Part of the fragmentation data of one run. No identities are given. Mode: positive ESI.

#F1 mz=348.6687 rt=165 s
110.0682; 1000
340.1269; 368
244.1270; 312
253.0911; 257
207.0876; 237
235.0780; 228
322.1143; 211
147.0729; 210
254.0961; 173
227.1040; 172
235.1219; 167
136.0665; 143
84.0419; 132
223.1554; 119

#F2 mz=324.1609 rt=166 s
272.1334; 1000
213.0884; 173
120.0793; 173
200.1483; 162
229.1496; 105
183.1504; 77
273.1414; 76
129.1016; 69
254.1229; 55
178.0856; 54
255.1051; 54
244.1321; 53
195.0726; 49
227.1141; 47

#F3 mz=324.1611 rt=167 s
272.1311; 1000
200.1475; 273
273.1364; 161
112.0868; 126
120.0793; 125
255.1086; 124
213.0822; 108
183.1451; 106
157.1028; 104
254.1210; 80
199.0683; 69
229.1560; 66
271.1435; 66
129.1012; 65

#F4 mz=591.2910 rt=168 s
332.1419; 1000
591.2917; 357
223.1514; 249
251.1461; 218
333.1460; 171
185.0882; 165
110.0672; 94
235.0856; 80
314.1328; 67
424.7153; 50
129.1001; 48
431.2074; 45
252.1472; 41
379.2092; 40

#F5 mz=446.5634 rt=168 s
110.0694; 1000
175.1177; 919
251.1457; 841
223.1529; 726
391.1897; 696
361.1923; 647
129.1013; 451
178.1291; 339
269.1229; 320
231.0952; 309
157.0981; 283
201.1241; 283
245.1230; 274
224.1554; 269

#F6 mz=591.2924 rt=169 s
332.1432; 1000
591.2946; 324
235.0917; 205
185.0930; 183
223.1518; 173
110.0679; 153
251.1471; 150
333.1497; 149
431.2106; 60
507.3018; 58
361.1963; 49
252.1521; 47
148.0593; 46
583.2751; 46

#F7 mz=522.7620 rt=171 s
332.1422; 1000
148.0580; 298
242.1482; 256
185.0890; 249
235.0886; 225
333.1421; 182
472.2365; 166
240.1331; 156
131.1145; 140
157.0956; 135
318.1299; 96
86.0946; 88
245.0786; 82
225.1229; 78

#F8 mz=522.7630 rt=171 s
332.1416; 1000
185.0898; 291
235.0887; 256
242.1482; 240
472.2344; 204
148.0586; 193
86.0955; 169
314.1340; 152
333.1443; 146
444.2503; 84
373.1702; 77
225.1179; 71
157.0956; 69
239.1517; 66

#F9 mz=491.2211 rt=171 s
175.0882; 1000
229.1531; 750
127.0844; 571
203.0809; 423
129.1007; 394
422.2031; 274
182.0477; 229
242.1879; 204
171.0738; 203
104.0533; 187
230.1568; 181
276.0992; 137
261.0864; 132
263.0664; 116

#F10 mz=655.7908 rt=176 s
229.1526; 1000
203.0824; 137
447.1487; 108
148.0607; 107
655.7852; 99
332.1281; 97
175.0861; 96
256.0914; 93
230.1568; 83
376.1842; 74
560.2339; 65
219.1009; 59
102.0556; 54
495.1688; 44

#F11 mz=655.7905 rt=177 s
229.1525; 1000
175.0882; 177
230.1557; 168
655.7828; 155
485.2303; 56
203.0815; 50
102.0527; 45
219.0892; 44
274.0987; 44
145.0599; 42
447.1536; 41
414.1966; 40

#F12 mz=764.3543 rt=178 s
260.1227; 1000
764.3536; 248
261.1217; 128
237.0854; 103
189.0824; 90
399.1799; 88
430.2205; 79
245.1280; 76
130.0878; 69
171.0762; 69
693.3479; 66
755.8167; 65
448.6688; 63
240.0922; 62

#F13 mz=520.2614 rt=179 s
318.1274; 1000
250.1166; 781
136.0742; 392
215.1391; 335
171.0746; 286
240.1343; 218
257.1575; 217
217.1196; 164
319.1261; 149
129.1030; 144
251.1202; 129
205.0914; 106
292.1267; 104
177.0999; 90

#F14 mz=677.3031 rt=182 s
244.1267; 1000
504.2427; 658
505.2442; 381
674.3491; 300
530.2839; 261
431.2078; 241
182.0781; 209
245.1335; 196
201.1175; 190
261.1206; 173
675.3492; 169
147.0719; 166
245.1198; 166
217.0824; 142

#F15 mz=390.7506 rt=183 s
372.2212; 1000
185.1643; 738
226.1167; 701
258.1444; 644
244.1275; 561
169.1296; 444
198.1219; 407
129.1018; 369
197.1245; 320
136.0762; 313
115.0842; 260
147.1112; 238
373.2235; 226
275.1697; 211

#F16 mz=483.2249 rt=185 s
217.1164; 1000
127.0856; 435
175.0886; 345
240.1319; 304
129.1008; 276
136.0741; 254
189.0862; 191
245.0733; 190
229.1480; 187
110.0695; 168
120.0790; 168
274.1046; 151
244.1259; 150
148.0571; 146

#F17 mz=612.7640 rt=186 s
442.2270; 1000
443.2275; 192
129.1013; 144
406.2036; 131
217.1150; 111
334.1732; 93
244.0880; 90
229.1547; 79
272.1594; 73
217.0823; 70
197.1283; 68
171.0727; 66
346.1269; 62
245.0757; 59

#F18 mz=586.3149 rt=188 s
187.1055; 1000
215.0995; 461
171.0735; 185
294.1458; 144
242.1430; 134
229.1504; 120
143.0802; 113
226.1126; 112
270.1497; 112
102.0545; 99
209.0524; 92
110.0691; 90
313.1819; 88
84.0451; 87

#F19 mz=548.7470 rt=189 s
229.1508; 1000
243.1049; 111
183.1471; 107
230.1523; 105
376.1831; 95
229.1173; 93
263.1387; 92
258.1060; 89
241.0804; 87
337.1085; 84
129.0645; 81
369.1325; 81
101.0717; 79
501.1919; 78

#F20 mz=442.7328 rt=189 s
263.1386; 1000
129.1003; 208
279.1350; 137
226.0779; 124
110.0691; 104
136.0747; 92
221.1416; 88
264.1414; 85
116.0673; 85
86.0615; 84
337.1470; 78
251.1462; 77
357.2039; 73
361.2340; 73

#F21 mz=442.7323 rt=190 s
263.1376; 1000
129.0981; 312
110.0684; 294
264.1368; 250
279.1317; 198
229.1523; 167
166.0588; 159
203.0985; 126
244.1288; 125
226.0782; 114
171.1104; 109
86.0935; 107
227.0633; 105
379.2418; 102

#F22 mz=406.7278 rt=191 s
217.1165; 1000
183.1477; 791
186.0847; 673
203.1193; 570
155.1168; 372
285.1559; 345
211.1449; 299
158.0879; 257
129.1009; 229
312.1857; 229
218.1178; 221
294.1805; 191
199.1083; 175
141.0618; 165

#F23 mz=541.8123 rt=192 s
244.1268; 1000
279.0907; 241
129.0992; 122
147.0732; 120
245.1259; 87
216.0971; 62
229.1507; 57
227.1087; 53
280.0932; 52
263.1288; 50
272.1612; 48
116.0673; 43
226.1196; 41
136.0750; 40

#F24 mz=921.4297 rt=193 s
331.1574; 1000
591.2754; 650
921.4282; 528
411.1880; 247
563.2795; 211
428.2168; 186
332.1624; 166
592.2753; 104
494.2259; 88
340.1443; 79
574.2508; 77
495.2256; 70
429.2124; 63
383.1916; 61

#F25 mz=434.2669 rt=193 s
244.1270; 1000
147.0769; 331
129.0985; 237
216.1365; 203
84.0794; 201
263.1397; 190
116.0667; 183
136.0732; 175
297.1909; 173
428.2841; 167
315.2033; 161
102.0565; 160
199.1088; 160
227.1109; 134

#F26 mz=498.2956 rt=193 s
244.1281; 1000
147.0759; 209
245.1309; 133
129.1016; 110
227.1039; 106
130.0483; 99
129.0627; 72
443.2656; 66
189.0871; 59
213.1596; 58
211.1423; 48
426.2370; 48
181.0897; 47
440.2484; 47

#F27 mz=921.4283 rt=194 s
331.1578; 1000
921.4303; 492
591.2724; 454
494.2200; 254
592.2826; 228
332.1645; 174
411.1836; 164
242.1469; 145
563.2651; 138
185.0891; 135
428.2108; 109
145.0558; 83
363.1621; 77
480.2439; 72

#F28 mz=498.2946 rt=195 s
244.1281; 1000
147.0748; 354
245.1405; 162
440.2424; 106
157.0971; 100
217.1145; 95
301.0714; 93
166.0874; 88
169.1320; 87
310.1685; 84
326.1809; 81
110.0633; 78
84.0820; 74
101.0689; 72

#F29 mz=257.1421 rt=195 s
110.0686; 1000
93.0420; 154
83.0577; 150
235.1169; 145
95.0565; 144
217.0984; 134
166.0595; 130
120.0772; 124
178.1355; 109
190.1302; 92
217.1380; 91
251.1509; 79
103.0557; 74
234.1248; 74

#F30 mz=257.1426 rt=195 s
110.0693; 1000
235.1161; 272
86.0968; 193
178.1316; 153
166.0583; 96
234.1245; 82
120.0792; 79
117.0741; 62
218.1066; 61
190.1273; 52
217.1265; 50
151.0168; 49
189.1499; 49
164.1240; 48

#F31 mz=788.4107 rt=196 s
788.4116; 1000
204.0434; 58
189.0879; 57
293.1179; 47
229.1560; 45
694.3664; 40
286.1463; 38
102.0483; 36
155.0768; 35
230.1168; 35
86.0940; 34
175.1167; 30
772.4347; 30
241.1290; 30

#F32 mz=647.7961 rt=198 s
229.1522; 1000
244.1257; 150
230.1540; 104
387.2201; 50
256.0857; 46
440.2460; 42

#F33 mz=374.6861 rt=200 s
167.0795; 1000
244.1622; 924
185.0911; 523
233.0936; 435
217.1309; 418
129.1005; 297
147.1121; 262
120.0798; 167
130.0836; 157
104.0542; 139
245.1290; 133
218.1323; 132
140.0708; 123
226.1511; 110

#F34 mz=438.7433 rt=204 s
136.0722; 1000
129.0996; 813
391.2327; 772
148.0592; 752
226.1175; 694
256.1624; 397
292.1609; 394
261.1405; 352
198.1208; 313
227.1173; 261
275.1388; 257
169.1254; 245
197.1256; 230
102.0513; 224

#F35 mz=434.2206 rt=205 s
263.1376; 1000
129.0989; 341
110.0709; 314
166.0860; 225
264.1394; 170
176.1128; 137
207.1472; 104
120.0778; 98
156.0739; 96
251.1474; 91
181.0581; 87
166.0640; 85
217.1324; 85
227.0988; 85

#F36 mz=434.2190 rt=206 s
263.1359; 1000
129.1029; 379
110.0674; 303
264.1371; 172
176.1132; 124
156.0745; 109
120.0810; 95
84.0779; 89
177.1185; 88
417.2225; 85
251.1391; 80
191.0502; 79
233.1319; 79
226.1228; 77

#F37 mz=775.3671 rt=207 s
260.1228; 1000
773.4135; 394
203.0975; 174
261.1273; 166
772.4095; 163
411.1760; 148
772.3508; 137
574.2698; 122
215.1332; 107
574.2475; 103
171.0780; 98
642.3569; 95
245.1158; 91
775.3705; 91

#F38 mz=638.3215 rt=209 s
244.1281; 1000
413.2400; 210
147.0722; 149
240.1304; 116
242.1467; 115
395.2221; 112
396.2320; 86
118.0823; 80
245.1189; 77
219.1308; 75
262.0818; 72
227.0988; 71
277.1577; 70
203.0998; 69

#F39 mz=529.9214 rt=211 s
215.1367; 1000
243.1317; 432
173.1250; 377
201.1215; 208
216.1394; 185
86.0937; 169
110.0705; 133
185.1632; 112
156.0735; 92
120.0786; 91
157.1322; 87
203.1038; 85
129.1029; 84
244.1605; 80

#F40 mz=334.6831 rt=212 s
201.1229; 1000
167.0790; 391
229.1534; 333
156.0990; 329
212.1007; 309
184.1059; 221
195.0740; 207
141.1013; 165
110.0679; 128
183.1105; 122
202.1257; 110
309.1427; 109
239.1372; 101
140.0728; 91

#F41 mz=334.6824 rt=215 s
201.1215; 1000
212.1011; 443
229.1523; 384
184.1064; 382
167.0790; 261
195.0750; 225
156.0999; 201
309.1422; 170
141.1008; 146
86.0945; 118
125.0706; 110
239.1385; 99
202.1251; 81
230.1626; 67

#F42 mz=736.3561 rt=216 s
736.3543; 1000
263.1360; 835
264.1403; 148
203.0993; 115
400.1975; 113
346.1220; 76
475.1631; 60
641.3743; 59
231.0963; 54
215.1366; 45
217.1190; 45
415.2184; 44
401.2106; 41
733.3636; 40

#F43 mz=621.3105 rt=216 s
263.1358; 1000
245.0743; 318
621.3075; 216
264.1447; 198
217.0803; 171
601.2502; 65
86.0963; 64
244.1233; 63
186.1239; 59
110.0705; 50
217.1110; 48
243.1293; 40
382.1852; 40

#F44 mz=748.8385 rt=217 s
415.2303; 1000
416.2334; 598
748.8344; 414
205.0949; 397
244.1282; 290
157.1310; 230
185.1254; 221
299.1692; 209
256.0860; 161
221.0904; 157
183.1443; 156
263.1379; 138
746.4051; 134
517.2459; 120

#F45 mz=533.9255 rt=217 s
263.1366; 1000
185.0909; 531
213.0847; 247
264.1405; 247
140.0673; 246
245.0738; 194
400.1991; 165
203.1010; 152
195.0734; 148
157.1299; 145
251.1520; 112
110.0708; 101
129.0979; 97
102.0522; 96

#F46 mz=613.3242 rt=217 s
217.1162; 1000
213.1599; 234
199.1041; 150
215.1323; 150
205.0987; 122
177.1014; 118
185.1588; 111
318.1639; 110
312.1828; 99
184.1084; 95
203.1016; 77
214.1215; 71
130.0450; 66
326.1687; 63

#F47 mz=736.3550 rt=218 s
263.1362; 1000
736.3603; 761
264.1418; 157
231.0940; 151
400.1956; 95
641.3761; 87
245.0810; 68
588.2482; 67
217.0749; 63
159.0750; 62
346.1191; 60
475.1752; 56
203.0977; 55
455.2755; 54

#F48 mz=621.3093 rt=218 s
263.1371; 1000
245.0752; 605
264.1419; 315
217.0790; 277
185.1612; 201
214.1160; 114
195.0701; 112
621.3099; 104
415.2132; 99
476.2561; 97
200.1301; 95
488.2732; 93
215.1323; 91
325.1917; 90

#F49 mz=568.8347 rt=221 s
230.1123; 1000
263.1392; 154
213.0823; 122
231.0941; 96
136.0739; 96
231.1172; 86
226.1178; 85
244.1261; 83
129.1024; 78
215.1351; 75
213.1233; 70
86.0984; 60
245.1266; 53
227.1078; 53

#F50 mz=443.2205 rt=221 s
136.0731; 1000
334.1738; 604
249.1546; 601
130.0479; 519
147.0745; 389
277.1500; 378
241.0798; 313
221.0906; 306
84.0409; 215
258.1071; 203
193.0920; 189
101.0665; 150
335.1788; 143
229.1538; 137

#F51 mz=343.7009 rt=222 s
214.1281; 1000
169.1077; 483
229.1532; 423
197.1001; 388
112.0857; 309
311.1758; 197
157.1063; 191
217.1323; 143
180.0747; 127
155.0766; 127
127.0846; 101
198.1039; 93
186.1357; 84
215.1283; 83

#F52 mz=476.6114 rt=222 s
230.1105; 1000
213.0864; 354
129.1007; 252
468.2388; 212
215.1391; 184
226.1144; 161
133.0618; 155
231.1115; 146
231.0973; 145
339.1987; 134
120.0779; 127
84.0820; 116
197.1274; 116
227.1127; 116

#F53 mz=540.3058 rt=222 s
215.1363; 1000
200.1364; 722
228.1309; 337
136.0747; 198
217.1183; 130
201.1425; 127
102.0547; 94
212.1001; 93
409.2398; 91
216.1396; 90
155.1139; 88
199.1080; 81
120.0812; 80
251.1141; 78

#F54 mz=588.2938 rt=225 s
263.1368; 1000
326.1704; 113
279.1286; 102
378.2004; 100
266.1595; 92
136.0741; 87
181.0966; 79
311.1388; 79
264.1389; 77
261.1174; 53
209.0928; 50
169.1331; 46
112.0741; 45
244.0871; 45

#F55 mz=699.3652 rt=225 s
415.2184; 1000
284.1232; 374
416.2178; 294
244.1265; 143
285.1293; 69
228.1374; 45
528.2745; 45
699.3624; 44
243.1367; 40

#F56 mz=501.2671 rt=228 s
215.1352; 1000
292.1238; 503
272.1568; 336
136.0745; 283
216.1363; 267
127.0854; 228
169.1297; 166
341.2186; 147
181.0983; 130
421.1701; 124
310.2126; 113
137.0747; 98
197.1266; 98
258.1012; 97

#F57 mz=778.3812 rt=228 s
244.1261; 1000
245.1236; 245
415.2041; 175
657.3244; 105
229.1543; 94
217.1201; 88
431.2161; 87
728.0953; 82
357.1686; 81
339.1594; 81
243.1326; 74
391.1767; 68
392.1911; 68
244.0934; 67

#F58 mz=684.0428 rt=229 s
217.1157; 1000
213.1554; 130
318.1646; 109
185.1628; 107
218.1171; 78
327.2012; 69
263.1389; 56
199.1059; 44

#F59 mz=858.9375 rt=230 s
647.2489; 1000
858.9420; 649
648.2539; 286
292.1653; 225
391.2310; 190
277.0996; 161
259.0895; 138
348.1325; 129
649.2548; 124
392.2318; 95
551.2063; 73
341.1812; 71
435.1702; 70
855.4277; 63

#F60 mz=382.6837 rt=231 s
188.0690; 1000
185.0913; 140
187.1069; 107
146.0553; 87
181.0941; 82
159.0875; 66
171.0603; 65
266.1937; 65
326.1736; 60
332.1271; 59
120.0775; 56
168.0647; 54
374.1458; 53
213.1494; 50

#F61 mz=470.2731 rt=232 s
229.1507; 1000
467.2629; 129
230.1554; 121
410.2467; 108
155.0791; 99
127.0841; 98
120.0779; 74
201.1146; 57
342.1974; 56
183.1474; 50
188.0702; 49
369.2031; 48
102.0531; 47
404.7227; 44

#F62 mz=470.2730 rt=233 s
229.1525; 1000
410.2467; 145
230.1557; 133
132.1022; 110
201.1211; 69
336.1964; 66
120.0796; 58
155.0803; 56
112.0893; 55
467.2736; 48
102.0530; 47
200.1450; 47
245.1886; 44
244.0941; 44

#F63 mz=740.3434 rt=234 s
415.2333; 1000
205.0960; 545
416.2375; 326
211.1414; 260
188.0695; 235
159.0909; 185
740.3394; 162
546.2711; 95
318.1785; 89
256.0932; 82
417.2357; 82
183.1462; 72
604.2198; 72
189.0726; 68

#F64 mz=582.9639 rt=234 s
263.1351; 1000
264.1367; 277
136.0719; 266
244.1294; 116
209.0847; 98
187.1046; 95
233.1291; 94
243.1282; 90
266.1603; 88
120.0779; 86
394.2057; 82
197.1228; 81
199.1000; 77
226.1183; 76

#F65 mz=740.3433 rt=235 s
415.2311; 1000
188.0686; 375
211.1412; 273
205.0961; 209
416.2347; 188
183.1446; 112
230.1150; 89
206.0974; 83
546.2771; 63
417.2343; 60
318.1749; 49
132.0770; 47
256.0934; 47
217.1105; 42

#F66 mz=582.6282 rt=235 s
263.1371; 1000
264.1381; 245
169.1339; 127
110.0708; 111
197.1284; 106
326.1641; 90
136.0735; 87
266.1588; 80
129.1012; 74
244.1248; 72
245.1292; 69
120.0817; 65
166.0810; 63
226.1471; 61

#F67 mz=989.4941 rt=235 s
440.2497; 1000
989.4917; 320
441.2507; 239
229.1506; 156
761.3476; 105
550.2479; 79
437.1631; 68
212.1039; 66
522.2538; 56
762.3557; 51
647.2973; 50
551.2491; 40

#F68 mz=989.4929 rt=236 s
440.2487; 1000
989.4938; 263
441.2524; 145
229.1525; 111
550.2523; 110
212.1011; 73
761.3474; 58
762.3387; 41

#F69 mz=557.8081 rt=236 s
215.1369; 1000
272.1582; 399
155.0800; 299
136.0741; 170
249.1581; 164
258.1083; 148
534.2534; 126
216.1400; 116
415.2144; 114
405.2123; 106
197.1265; 91
292.1252; 86
169.1330; 80
385.2403; 75

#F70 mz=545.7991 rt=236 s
217.1307; 1000
245.1266; 383
171.1104; 274
143.1154; 253
326.1664; 149
460.7431; 124
204.1313; 107
351.1999; 100
188.0676; 93
129.0964; 91
205.0940; 80
450.2785; 79
218.1346; 77
227.0999; 74

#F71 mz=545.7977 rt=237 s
217.1311; 1000
245.1252; 418
218.1350; 222
351.2001; 192
171.1121; 192
143.1152; 179
326.1659; 178
460.7456; 123
473.2347; 121
461.2480; 101
450.2643; 81
227.1024; 78
445.2409; 78
246.1305; 77

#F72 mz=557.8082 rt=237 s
215.1361; 1000
272.1563; 497
155.0800; 260
258.1022; 160
405.2105; 140
169.1319; 140
534.2512; 132
136.0721; 128
249.1551; 99
310.2188; 97
273.1595; 95
127.0876; 88
216.1404; 81
229.1539; 80

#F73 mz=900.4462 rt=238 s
527.2795; 1000
205.1160; 302
430.2306; 189
528.2821; 182
323.1622; 159
900.4394; 153
217.1136; 142
428.2062; 137
674.3536; 117
410.1901; 110
348.1349; 96
431.2226; 92
530.2859; 91
727.2184; 86

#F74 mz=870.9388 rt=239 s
244.1268; 1000
870.9451; 113
428.2046; 112
245.1281; 102
392.1898; 85
263.1331; 69
147.0713; 63
867.4012; 60
656.3196; 55
323.1763; 49
391.1998; 49
520.2896; 49
429.2062; 47
542.2806; 46

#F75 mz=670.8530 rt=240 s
300.1895; 1000
358.1957; 865
201.1208; 484
359.2007; 264
634.3352; 250
463.2506; 213
173.1273; 208
227.1001; 199
301.1918; 126
202.1231; 115
245.1257; 102
635.3331; 94
669.3259; 86
235.1469; 84

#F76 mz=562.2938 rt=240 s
263.1365; 1000
264.1408; 122
536.2852; 112
120.0789; 93
326.1698; 56
217.1259; 56
245.1162; 54
373.2213; 50
374.2244; 48
136.0714; 44
129.1015; 41

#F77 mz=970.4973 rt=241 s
644.2986; 1000
970.5017; 749
645.3071; 438
758.3494; 183
327.2026; 148
399.1675; 137
759.3451; 109
725.3621; 101
527.2184; 86
626.2979; 84
646.3128; 80
953.4874; 71
593.3168; 70
582.3365; 68

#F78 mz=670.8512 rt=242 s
300.1903; 1000
358.1953; 782
201.1200; 639
634.3235; 327
173.1261; 249
136.0754; 246
255.1689; 205
463.2613; 172
263.1371; 166
301.1945; 156
227.1024; 149
283.1393; 145
359.1995; 137
464.2661; 129

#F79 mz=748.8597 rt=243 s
263.1356; 1000
277.0822; 262
264.1398; 151
196.0588; 119
259.0732; 84
392.1818; 64
217.1302; 53
374.1667; 49
166.0849; 45
503.1920; 45

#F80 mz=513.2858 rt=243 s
245.1115; 1000
171.1471; 259
199.1431; 150
455.2613; 126
246.1147; 107
472.2860; 101
342.1792; 99
456.2612; 56
427.2742; 49
217.1311; 48
227.1034; 42

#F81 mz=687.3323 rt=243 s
229.1519; 1000
440.2458; 339
217.0798; 151
230.1540; 112
288.1159; 106
441.2494; 104
212.1010; 101
213.1187; 92
442.2536; 65
263.1329; 64
619.2689; 51
423.2200; 49
553.3236; 48
534.2156; 42

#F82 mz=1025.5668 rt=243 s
1025.5549; 1000
827.4305; 867
828.4333; 414
781.4454; 287
782.4639; 282
583.3228; 193
373.1673; 166
783.4597; 105
199.1803; 93
527.2755; 82
230.1078; 81
829.4241; 78
455.2671; 77
342.1729; 71

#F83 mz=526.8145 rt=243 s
229.1518; 1000
187.1069; 220
230.1535; 134
425.2026; 52
215.0983; 52
523.3359; 46

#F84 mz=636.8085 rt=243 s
229.1520; 1000
440.2442; 286
230.1569; 127
212.1004; 126
187.0693; 118
534.2190; 99
441.2520; 92
185.0868; 58
500.2089; 46
159.0749; 41

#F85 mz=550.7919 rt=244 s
230.1116; 1000
337.2204; 265
235.1427; 216
213.0847; 163
252.1328; 154
365.2108; 152
263.1392; 118
245.1263; 97
338.2191; 85
366.2197; 79
136.0745; 70
155.0781; 70
233.1295; 69
86.0954; 59

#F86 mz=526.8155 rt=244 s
229.1520; 1000
187.1061; 130
230.1572; 113
441.7603; 50
215.1013; 43
171.1089; 43

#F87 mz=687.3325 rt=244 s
229.1526; 1000
440.2470; 354
212.1010; 167
288.1191; 118
230.1546; 113
217.0817; 112
441.2494; 95
534.2199; 46
472.2034; 46
343.1953; 42
213.1166; 40

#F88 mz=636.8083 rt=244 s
229.1525; 1000
440.2451; 276
212.1015; 204
534.2203; 110
230.1565; 94
159.0767; 65
187.0700; 55
309.1446; 54
441.2478; 51
500.2020; 51
284.1185; 50

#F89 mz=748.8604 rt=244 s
263.1376; 1000
277.0807; 265
196.0589; 194
264.1389; 187
374.1668; 93
278.0806; 91
392.1783; 89
259.0670; 84
748.8513; 80
503.1974; 67
229.1536; 62
213.1208; 60
84.0466; 55
341.1852; 47

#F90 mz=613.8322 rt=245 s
300.1900; 1000
201.1222; 785
520.2838; 694
173.1246; 658
263.1343; 388
235.1441; 178
244.1217; 162
202.1209; 161
245.1281; 158
136.0766; 150
521.2831; 150
366.2168; 138
463.2564; 134
227.1028; 121

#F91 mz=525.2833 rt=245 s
229.1525; 1000
230.1550; 100
187.1053; 80
171.1088; 60
441.7612; 48
183.1465; 46

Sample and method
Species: Mus musculus
Mass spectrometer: maXis
Preparation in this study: Fecal cultures exposed to bile acid conjugates, extracted, and analysed by LC-MS/MS on a Bruker maXis qTOF.
This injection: dose: 5 uM; material: fecal culture; treatment: Tyr-conjugated bile acid; method: LC-MS maXis
Title: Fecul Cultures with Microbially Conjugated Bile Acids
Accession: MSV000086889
